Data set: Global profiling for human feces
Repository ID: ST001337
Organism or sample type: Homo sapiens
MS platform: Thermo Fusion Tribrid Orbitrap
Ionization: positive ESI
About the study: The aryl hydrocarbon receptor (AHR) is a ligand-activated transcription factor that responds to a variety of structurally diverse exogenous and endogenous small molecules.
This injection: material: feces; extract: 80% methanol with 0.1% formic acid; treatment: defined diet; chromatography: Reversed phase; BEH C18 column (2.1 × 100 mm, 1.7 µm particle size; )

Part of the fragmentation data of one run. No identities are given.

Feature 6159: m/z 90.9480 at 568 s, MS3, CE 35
mz	norm. int. (%)
52.8677	74
72.9374	100

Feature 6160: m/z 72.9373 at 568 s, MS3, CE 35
mz	norm. int. (%)
69.5520	56
72.9374	100

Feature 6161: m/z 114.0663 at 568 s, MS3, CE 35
mz	norm. int. (%)
51.0911	78
52.6469	100
107.1323	90
109.3291	87

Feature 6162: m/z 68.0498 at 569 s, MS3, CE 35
mz	norm. int. (%)
50.2664	100
52.9421	97

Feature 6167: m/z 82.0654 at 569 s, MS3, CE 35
mz	norm. int. (%)
50.3681	48
55.0549	100
55.3441	52

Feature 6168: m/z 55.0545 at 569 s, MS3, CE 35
mz	norm. int. (%)
51.6381	100

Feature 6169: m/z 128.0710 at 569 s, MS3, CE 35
mz	norm. int. (%)
65.7292	85
75.3023	100

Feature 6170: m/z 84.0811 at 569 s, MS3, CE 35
mz	norm. int. (%)
51.4667	82
53.1283	93
55.3940	73
58.7799	74
59.8208	68
63.5450	84
63.8667	71
64.1012	80
69.4890	71
69.7401	100
72.3752	81
75.3051	71
78.4113	87
81.0301	82

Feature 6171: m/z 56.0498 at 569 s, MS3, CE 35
mz	norm. int. (%)
50.1232	100
51.4517	78
53.5621	79

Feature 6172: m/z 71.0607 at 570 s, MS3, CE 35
mz	norm. int. (%)
55.0293	57
56.0372	67
71.0606	100

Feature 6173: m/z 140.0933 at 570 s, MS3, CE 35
mz	norm. int. (%)
59.4051	41
67.1942	45
70.0407	68
71.0610	100
140.0927	88

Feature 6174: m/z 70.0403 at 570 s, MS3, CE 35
mz	norm. int. (%)
50.2631	100
62.7751	95

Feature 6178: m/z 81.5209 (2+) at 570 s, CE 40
mz	norm. int. (%)
53.0388	13
56.9650	100
58.5048	49
67.5101	20
70.0130	5
79.0545	17

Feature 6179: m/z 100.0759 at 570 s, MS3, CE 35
mz	norm. int. (%)
50.2333	7
55.0551	9
56.0499	35
57.4511	8
61.4403	8
64.8384	9
82.0661	13
100.0758	100

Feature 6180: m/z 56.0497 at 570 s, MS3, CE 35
mz	norm. int. (%)
50.3222	22
50.7696	22
51.0713	22
51.4435	20
52.8783	19
53.4742	24
56.0499	100

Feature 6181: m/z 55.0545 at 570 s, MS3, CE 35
mz	norm. int. (%)
50.3288	94
51.7549	100

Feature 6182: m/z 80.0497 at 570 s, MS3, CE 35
mz	norm. int. (%)
53.0390	18
80.0497	100

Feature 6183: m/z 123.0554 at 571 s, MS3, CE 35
mz	norm. int. (%)
80.0500	100
82.8730	50
123.0553	83

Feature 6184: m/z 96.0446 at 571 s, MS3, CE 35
mz	norm. int. (%)
78.0348	36
82.1138	38
96.0450	100

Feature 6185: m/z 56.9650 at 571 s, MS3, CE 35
mz	norm. int. (%)
53.4041	14
53.8069	14
54.5147	14
56.9649	100

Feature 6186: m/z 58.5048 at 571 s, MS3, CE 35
mz	norm. int. (%)
50.0940	68
50.1267	100
50.7617	61
51.3540	72
52.1693	80
52.6408	90
54.6166	73
55.7579	84

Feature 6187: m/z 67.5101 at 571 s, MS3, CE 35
mz	norm. int. (%)
50.1852	84
52.6780	94
59.9040	94
60.0219	83
60.3755	90
63.3082	96
63.5671	89
65.9828	100

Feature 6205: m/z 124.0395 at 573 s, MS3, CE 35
mz	norm. int. (%)
78.0344	19
80.0498	38
86.1499	5
87.2185	5
87.9001	5
96.0444	8
101.9884	5
124.0394	100

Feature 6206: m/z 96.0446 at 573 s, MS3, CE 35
mz	norm. int. (%)
68.0501	11
78.0341	16
96.0449	100

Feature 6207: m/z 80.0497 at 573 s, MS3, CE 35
mz	norm. int. (%)
53.0386	17
57.7585	2
77.6646	3
80.0497	100

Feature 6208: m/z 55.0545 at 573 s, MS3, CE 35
mz	norm. int. (%)
50.0653	94
50.1684	75
50.2002	86
50.3288	100
51.2154	87

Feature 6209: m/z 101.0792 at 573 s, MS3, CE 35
mz	norm. int. (%)
54.4641	91
57.4822	83
59.0565	85
59.4100	100
60.7487	81
65.0262	82
66.6128	88
75.4402	84
82.2307	88
86.4660	88
94.2053	75
95.5709	86
97.3610	83
101.0798	85

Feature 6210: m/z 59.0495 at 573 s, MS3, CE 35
mz	norm. int. (%)
50.5209	94
51.5266	98
51.8517	99
52.7244	80
53.3414	92
56.4373	100

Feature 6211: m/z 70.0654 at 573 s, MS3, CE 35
mz	norm. int. (%)
54.8665	6
70.0653	100

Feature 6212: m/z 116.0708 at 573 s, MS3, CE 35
mz	norm. int. (%)
86.5705	86
111.1911	100

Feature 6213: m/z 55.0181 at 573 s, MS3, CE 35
mz	norm. int. (%)
51.0211	100
51.1413	94
52.7614	99
53.1709	88

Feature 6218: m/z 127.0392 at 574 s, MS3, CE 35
mz	norm. int. (%)
53.0392	8
109.0291	8
127.0388	100

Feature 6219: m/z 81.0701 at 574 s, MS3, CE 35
mz	norm. int. (%)
53.0390	100
79.0548	72
81.0704	95

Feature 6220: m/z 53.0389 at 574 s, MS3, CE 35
mz	norm. int. (%)
51.0233	100
53.0391	88

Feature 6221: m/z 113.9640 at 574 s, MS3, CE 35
mz	norm. int. (%)
72.9374	100
82.7516	14

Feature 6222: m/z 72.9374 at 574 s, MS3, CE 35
mz	norm. int. (%)
55.9350	38
72.9374	100

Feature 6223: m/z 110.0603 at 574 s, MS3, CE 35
mz	norm. int. (%)
103.4235	42
110.0605	100

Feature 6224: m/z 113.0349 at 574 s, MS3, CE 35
mz	norm. int. (%)
50.1874	72
55.0253	69
55.8953	73
57.9885	74
65.0778	73
68.3682	78
68.5448	70
77.7513	72
80.6974	67
82.5625	66
84.5385	78
86.3790	68
88.6840	69
95.4294	100

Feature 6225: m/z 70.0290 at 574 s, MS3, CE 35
mz	norm. int. (%)
62.3314	83
63.8366	100
65.8526	100

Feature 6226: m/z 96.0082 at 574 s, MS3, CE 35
mz	norm. int. (%)
50.1267	67
51.3488	65
52.1502	68
54.0825	70
59.6340	76
62.2384	75
64.3550	72
72.5428	100
72.8668	75
79.3699	66
89.8466	69
92.5632	76
93.7239	69
96.0090	69

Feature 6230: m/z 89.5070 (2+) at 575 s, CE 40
mz	norm. int. (%)
54.4441	6
55.9347	17
72.0445	10
72.0811	12
72.9374	100
77.9991	17
82.6400	6
87.0043	20
98.5123	6
99.9481	12
113.9638	98
178.2815	26

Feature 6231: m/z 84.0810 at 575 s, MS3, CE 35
mz	norm. int. (%)
55.0547	6
56.0497	42
67.0549	3
82.0655	5
84.0810	100

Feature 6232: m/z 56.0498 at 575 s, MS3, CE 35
mz	norm. int. (%)
50.0890	100
50.3815	91
51.9494	86
53.7215	69

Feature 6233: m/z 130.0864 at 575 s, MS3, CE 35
mz	norm. int. (%)
52.4386	56
84.0810	100

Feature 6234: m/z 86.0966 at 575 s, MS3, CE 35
mz	norm. int. (%)
50.0390	65
55.6711	76
55.6996	69
59.4344	68
63.5450	73
72.1488	81
74.4950	79
77.7356	80
78.6136	100
81.7455	69
83.3185	68

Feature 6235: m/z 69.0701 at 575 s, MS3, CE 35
mz	norm. int. (%)
53.0248	72
53.2133	91
55.0460	87
56.3261	78
56.4153	78
56.4525	76
57.1034	82
57.2197	78
60.9404	78
61.8640	78
62.6857	100
62.8167	99
66.0697	90
66.4610	87

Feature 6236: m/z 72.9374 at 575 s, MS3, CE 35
mz	norm. int. (%)
61.9975	36
62.3548	36
72.9375	100

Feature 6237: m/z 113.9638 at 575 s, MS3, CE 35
mz	norm. int. (%)
64.4319	20
72.9371	100

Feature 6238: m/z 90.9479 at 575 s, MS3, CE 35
mz	norm. int. (%)
56.5151	72
72.9374	100
73.9194	65
75.8974	69

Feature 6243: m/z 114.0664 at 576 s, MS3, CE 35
mz	norm. int. (%)
53.4875	100
57.0932	98
57.9109	79

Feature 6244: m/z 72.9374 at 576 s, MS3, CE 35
mz	norm. int. (%)
50.2433	40
72.9374	100

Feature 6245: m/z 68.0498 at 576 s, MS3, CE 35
mz	norm. int. (%)
51.6648	99
61.5865	100

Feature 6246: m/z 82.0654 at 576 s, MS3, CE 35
mz	norm. int. (%)
55.0546	100
67.0425	69
72.5366	62

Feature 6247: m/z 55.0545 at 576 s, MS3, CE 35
mz	norm. int. (%)
50.2928	78
51.1342	87
51.7411	69
52.4895	100
52.6404	74
53.1467	75

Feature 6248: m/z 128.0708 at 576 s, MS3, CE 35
mz	norm. int. (%)
51.9525	96
53.2858	85
53.4520	100
57.9451	83
68.3430	85
71.7362	89
73.4598	83
75.0410	93
83.2593	90
88.2347	99
122.5303	82
122.7360	83
125.7073	88
125.8274	90

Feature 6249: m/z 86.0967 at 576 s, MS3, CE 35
mz	norm. int. (%)
68.5567	100

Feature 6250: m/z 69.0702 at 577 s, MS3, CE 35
mz	norm. int. (%)
51.7003	79
52.3669	80
52.7449	91
53.4000	87
54.1287	85
55.3490	99
55.6539	76
60.6944	87
61.7133	93
62.3254	98
64.5459	100
65.1260	95
66.9298	74

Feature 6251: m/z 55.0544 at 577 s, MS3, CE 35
mz	norm. int. (%)
51.0738	100
51.3381	87
51.3543	96
52.5006	77

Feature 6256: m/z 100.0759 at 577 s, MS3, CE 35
mz	norm. int. (%)
52.2278	9
56.0498	45
84.3058	8
92.9049	8
100.0758	100

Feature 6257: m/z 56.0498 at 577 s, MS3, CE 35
mz	norm. int. (%)
54.9494	25
55.8348	28
56.0499	100

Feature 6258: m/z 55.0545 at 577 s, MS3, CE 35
mz	norm. int. (%)
50.9224	92
53.3110	100

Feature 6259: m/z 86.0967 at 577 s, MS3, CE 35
mz	norm. int. (%)
59.5950	7
60.1464	7
63.1053	6
69.0704	8
86.0966	100

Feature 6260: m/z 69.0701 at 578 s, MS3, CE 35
mz	norm. int. (%)
51.9602	77
52.7526	91
54.0408	91
57.0009	65
60.4497	77
60.8320	69
62.8949	86
65.5689	100
65.6620	81
66.7898	90
67.2144	91

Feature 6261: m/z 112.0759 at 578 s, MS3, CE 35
mz	norm. int. (%)
55.8217	49
59.8790	50
63.6550	51
64.2574	51
67.8877	52
67.9770	50
68.9591	55
69.0700	100
71.4345	48
86.0015	48
86.8320	48
89.0002	49
92.1180	51
101.9300	48

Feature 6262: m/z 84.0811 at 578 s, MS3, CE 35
mz	norm. int. (%)
55.2914	95
58.1001	100

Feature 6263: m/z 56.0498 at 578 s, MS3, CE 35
mz	norm. int. (%)
50.0388	64
52.2557	76
52.3916	79
54.2154	100
54.4937	82

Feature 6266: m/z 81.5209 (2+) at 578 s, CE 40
mz	norm. int. (%)
53.0388	19
56.9651	100
58.5049	50
67.5103	22
70.0130	6
76.5155	5
79.0546	22

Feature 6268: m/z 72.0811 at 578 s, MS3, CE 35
mz	norm. int. (%)
55.0546	15
56.0498	19
57.0576	26
70.0652	20
72.0810	100

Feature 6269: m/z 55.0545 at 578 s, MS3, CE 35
mz	norm. int. (%)
52.4793	92
53.0393	100

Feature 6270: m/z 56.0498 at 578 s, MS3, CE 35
mz	norm. int. (%)
56.0499	100

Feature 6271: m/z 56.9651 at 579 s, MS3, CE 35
mz	norm. int. (%)
50.6124	14
50.7972	19
52.4639	14
55.2808	17
56.9652	100

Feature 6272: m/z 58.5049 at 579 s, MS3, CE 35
mz	norm. int. (%)
51.8064	89
52.7242	88
52.9286	100
53.0065	90
54.4426	82
54.5043	76
54.8392	91
56.2676	84
56.9653	99

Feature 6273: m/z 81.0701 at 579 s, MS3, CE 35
mz	norm. int. (%)
51.5659	59
52.6166	77
52.7761	67
54.7474	75
55.0729	68
59.9154	65
60.3885	66
60.3965	68
61.4425	64
63.8695	64
67.9305	61
72.4943	100
72.8181	62
77.4036	65

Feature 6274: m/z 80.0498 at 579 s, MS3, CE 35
mz	norm. int. (%)
53.0389	16
60.7791	7
66.6963	6
80.0498	100

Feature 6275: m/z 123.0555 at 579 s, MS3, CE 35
mz	norm. int. (%)
80.0500	100
113.2701	32
119.8994	38
123.0546	74

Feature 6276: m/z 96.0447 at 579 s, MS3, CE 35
mz	norm. int. (%)
51.6786	36
68.9129	43
76.7430	35
78.0340	81
96.0447	100

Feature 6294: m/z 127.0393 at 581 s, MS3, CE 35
mz	norm. int. (%)
51.9367	7
53.0388	11
95.2243	7
109.0281	10
121.5147	7
127.0388	100

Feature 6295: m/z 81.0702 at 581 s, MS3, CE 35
mz	norm. int. (%)
53.0389	100
79.0545	100
81.0701	81

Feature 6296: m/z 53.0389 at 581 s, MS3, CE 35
mz	norm. int. (%)
50.9489	55
51.0234	100
51.4935	47

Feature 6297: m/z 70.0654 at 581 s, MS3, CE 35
mz	norm. int. (%)
70.0654	100

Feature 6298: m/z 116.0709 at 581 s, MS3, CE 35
mz	norm. int. (%)
61.6146	100
73.4528	88
81.8601	88

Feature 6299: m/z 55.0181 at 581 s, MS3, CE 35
mz	norm. int. (%)
51.4703	85
52.6256	100

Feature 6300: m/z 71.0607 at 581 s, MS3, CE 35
mz	norm. int. (%)
54.3852	33
55.0294	64
56.0376	58
71.0609	100

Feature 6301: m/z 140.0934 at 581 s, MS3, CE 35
mz	norm. int. (%)
70.0397	63
71.0608	99
103.5007	64
140.0942	100

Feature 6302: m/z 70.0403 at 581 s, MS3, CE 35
mz	norm. int. (%)
50.0315	69
51.5600	76
51.9432	74
52.9416	92
54.8647	74
55.6046	100
60.6200	86
62.2323	74
64.1595	79
64.7750	75
65.1234	74

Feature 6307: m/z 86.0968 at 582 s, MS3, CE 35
mz	norm. int. (%)
70.5008	100
80.9595	99

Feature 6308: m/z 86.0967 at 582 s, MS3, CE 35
mz	norm. int. (%)
67.2796	40
86.0966	100

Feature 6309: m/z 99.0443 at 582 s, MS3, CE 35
mz	norm. int. (%)
51.6025	85
53.5777	85
53.8629	95
56.9434	86
57.4938	99
59.0762	84
63.6016	95
73.5274	100
78.5223	86
79.9634	88
85.0615	95
87.5909	84
90.5863	84
93.8005	88

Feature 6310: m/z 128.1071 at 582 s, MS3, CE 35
mz	norm. int. (%)
61.0181	100
72.0209	88
100.0571	99

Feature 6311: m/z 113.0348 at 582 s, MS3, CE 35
mz	norm. int. (%)
63.5348	100
75.2690	91
79.4966	99

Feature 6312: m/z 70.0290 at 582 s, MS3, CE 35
mz	norm. int. (%)
64.7805	100
